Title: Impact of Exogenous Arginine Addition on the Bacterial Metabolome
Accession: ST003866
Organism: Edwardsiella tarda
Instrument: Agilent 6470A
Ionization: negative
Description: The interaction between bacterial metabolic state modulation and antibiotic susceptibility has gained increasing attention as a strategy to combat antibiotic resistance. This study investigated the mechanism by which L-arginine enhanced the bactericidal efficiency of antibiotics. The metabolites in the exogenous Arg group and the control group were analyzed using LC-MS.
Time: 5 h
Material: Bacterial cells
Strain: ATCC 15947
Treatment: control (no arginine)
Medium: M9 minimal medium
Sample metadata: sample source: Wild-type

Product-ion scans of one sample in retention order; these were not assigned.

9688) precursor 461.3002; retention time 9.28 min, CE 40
78.9581 948
96.9686 999
140.0109 279
167.1926 229
206.9155 241
218.8320 461
218.8534 805
218.8731 500
267.2341 908
301.8931 228
336.8827 221
352.9884 269

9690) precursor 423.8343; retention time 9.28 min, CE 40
78.9578 156
80.9621 32
110.9840 84
112.9883 31
167.0105 82
168.0141 40
169.0151 49
227.2011 79
253.2172 558
254.2206 509
255.2235 999
256.2258 64

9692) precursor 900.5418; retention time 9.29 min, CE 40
78.9578 246
110.9840 55
152.9948 31
167.0103 49
210.0536 80
220.8900 74
253.2170 648
267.2328 999
268.2363 33
281.2482 92
421.2359 505
478.2934 946
478.3715 38
479.2983 53

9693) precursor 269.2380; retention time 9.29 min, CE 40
55.9510 14
104.0525 14
116.9944 13
164.9962 13
223.0618 12
228.9893 44
248.9957 40
269.2395 999

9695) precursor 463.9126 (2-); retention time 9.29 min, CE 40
78.9578 123
140.0105 48
196.0373 82
267.2330 999

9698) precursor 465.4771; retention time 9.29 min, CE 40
78.9578 171
140.0107 54
196.0373 82
267.2327 343
268.2363 999
269.2392 54

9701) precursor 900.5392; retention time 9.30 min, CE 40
78.9578 225
110.9840 37
154.0265 32
167.0110 52
210.0523 72
253.2170 624
254.2206 40
267.2327 886
268.2367 34
281.2481 268
421.2352 471
478.2929 999
479.2981 51

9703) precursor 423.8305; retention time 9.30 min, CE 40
78.9578 152
80.9621 34
110.9840 99
112.9881 36
167.0105 87
169.0148 52
227.2010 67
253.2171 578
254.2205 508
255.2234 999
256.2263 68

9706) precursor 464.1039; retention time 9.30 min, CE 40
78.9578 134
140.0106 49
196.0372 95
267.2329 999
268.2368 42

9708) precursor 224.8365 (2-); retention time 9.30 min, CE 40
51.7226 261
52.6443 254
59.2096 226
116.8539 260
118.5583 250
118.7315 245
184.3451 247
204.9891 966
218.8356 503
218.8549 999
218.8761 735
218.8977 256
221.8912 518
312.8313 302
337.4535 297
397.5966 280

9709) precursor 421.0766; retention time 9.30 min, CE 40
78.9578 107
110.9840 78
167.0105 90
253.2173 999

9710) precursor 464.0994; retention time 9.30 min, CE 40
78.9578 116
140.0107 45
196.0373 88
267.2329 999
268.2363 55

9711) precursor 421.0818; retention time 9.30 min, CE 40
78.9578 77
110.9840 62
167.0105 90
253.2180 999
254.2204 39

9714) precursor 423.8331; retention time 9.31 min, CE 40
78.9578 182
80.9622 38
110.9840 112
112.9880 32
167.0103 106
168.0140 43
169.0148 55
227.2006 79
253.2170 612
254.2204 525
255.2233 999
256.2256 63

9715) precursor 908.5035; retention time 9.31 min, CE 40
78.9578 239
110.9838 52
140.0108 48
167.0102 54
196.0371 92
253.2170 602
267.2327 999
268.2372 41
421.2358 356
464.2776 770
465.2823 30
908.5089 84

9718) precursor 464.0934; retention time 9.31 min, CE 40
78.9578 141
140.0107 49
196.0374 85
267.2330 999

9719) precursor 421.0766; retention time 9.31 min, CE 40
78.9578 92
110.9840 70
167.0106 98
253.2174 999

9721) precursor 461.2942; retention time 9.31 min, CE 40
78.9580 999
96.9683 995
139.0030 225
140.0112 269
234.9632 126
263.0712 130
267.2325 257
356.1654 311

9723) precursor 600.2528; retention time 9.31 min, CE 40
78.9578 183
112.9845 49
152.9951 58
196.0371 128
214.0483 40
217.7493 106
217.7899 104
255.2335 68
267.2330 999
268.2377 88
464.2780 605
464.3449 49
532.2646 193

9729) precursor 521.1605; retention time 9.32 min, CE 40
57.9063 35
78.9578 664
99.9246 149
100.9324 52
110.9841 102
112.9844 121
115.9194 181
116.9272 136
152.9949 102
155.9505 22
163.8957 27
164.9043 55
164.9944 21
178.8835 226
179.8913 321
180.8992 108
180.9717 23
193.9070 364
194.9150 167
196.0363 23
196.8943 339
217.9326 86
248.9250 26
248.9596 48
249.9331 34
253.2169 57
255.2331 87
256.2362 216
266.9362 30
267.2327 78
268.2361 91
409.1674 35
421.2354 31
453.2818 186
503.1499 30
521.1612 999

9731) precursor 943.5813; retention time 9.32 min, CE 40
78.9578 205
140.0106 44
196.0372 78
214.0481 43
267.2329 999
268.2365 51
281.2484 845
282.2522 33
464.2776 726
465.2815 39
478.2934 635
479.2963 39

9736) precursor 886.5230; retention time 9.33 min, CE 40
78.9578 174
110.9840 37
140.0110 46
167.0110 36
196.0371 86
217.8337 52
217.8610 30
253.2170 431
267.2327 999
268.2368 31
421.2355 334
464.2777 954
465.2804 40

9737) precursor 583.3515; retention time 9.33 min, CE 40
78.9577 211
146.9601 36
152.9947 154
174.9555 63
217.8330 108
242.9435 33
267.2327 999
268.2361 59
287.0803 40
555.3223 52
583.3533 367

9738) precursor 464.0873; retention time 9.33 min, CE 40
78.9578 129
140.0106 38
196.0371 81
218.0442 30
267.2329 999

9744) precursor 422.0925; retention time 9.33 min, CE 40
78.9578 73
110.9841 59
167.0105 127
185.0211 35
253.2174 999
254.2205 482

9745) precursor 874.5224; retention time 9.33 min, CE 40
78.9578 202
110.9841 33
140.0107 42
167.0099 35
196.0373 95
219.0994 35
253.2170 481
255.2327 999
256.2367 31
421.2356 368
452.2780 875
453.2819 45

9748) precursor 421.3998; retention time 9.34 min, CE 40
78.9578 93
110.9840 71
167.0104 94
253.2172 999
254.2204 61

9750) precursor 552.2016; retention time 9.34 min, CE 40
78.9578 999
96.9683 45
99.9245 151
100.9323 39
114.9482 95
115.9194 150
116.9269 58
141.9589 132
150.9786 49
152.9948 704
163.8958 42
178.8831 192
179.8910 208
180.8994 105
181.9063 39
194.0208 31
196.8942 349
204.9227 37
205.9301 47
222.9338 63
223.9412 34
235.9177 75
236.9244 34
255.2327 297
281.2484 56
409.2359 76
475.1526 67
492.1596 72
516.1822 159
520.3042 31
534.1947 105
552.2034 941

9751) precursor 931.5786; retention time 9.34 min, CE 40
78.9578 194
140.0105 50
196.0371 84
214.0479 46
253.2168 48
255.2326 754
267.2323 151
268.2362 68
281.2482 999
282.2500 42
452.2776 641
453.2828 34
464.2784 54
465.2805 80
466.2852 61
478.2933 687
479.2926 39

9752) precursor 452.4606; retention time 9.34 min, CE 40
78.9578 150
140.0106 49
196.0373 84
255.2329 999
256.2361 53

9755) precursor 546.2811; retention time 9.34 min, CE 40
78.9577 82
152.9946 36
218.0049 74
218.8674 38
267.2325 99
281.2483 999
282.2503 33
478.2934 437

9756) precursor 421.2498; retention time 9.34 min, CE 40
78.9578 100
110.9840 70
167.0104 90
253.2172 999
254.2204 37

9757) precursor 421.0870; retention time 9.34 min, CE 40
78.9577 95
110.9840 71
167.0105 98
253.2172 999

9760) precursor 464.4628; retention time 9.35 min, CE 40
78.9578 144
140.0105 47
196.0372 82
267.2333 999
268.2360 54

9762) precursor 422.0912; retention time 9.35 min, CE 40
78.9578 320
110.9840 202
167.0104 166
185.0210 41
253.2172 999
254.2205 960

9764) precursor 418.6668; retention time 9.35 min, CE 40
99.0000 983
110.9834 943
210.7810 952
324.0464 999

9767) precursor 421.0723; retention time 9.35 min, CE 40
78.9578 101
110.9841 67
167.0105 96
253.2172 999

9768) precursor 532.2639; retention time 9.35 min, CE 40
78.9578 126
140.0106 45
196.0372 80
218.0684 39
267.2328 999
464.2774 651

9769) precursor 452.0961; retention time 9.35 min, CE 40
78.9578 155
140.0106 49
196.0372 99
255.2328 999

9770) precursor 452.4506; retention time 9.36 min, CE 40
78.9578 155
140.0108 52
196.0372 83
255.2329 999
256.2360 61
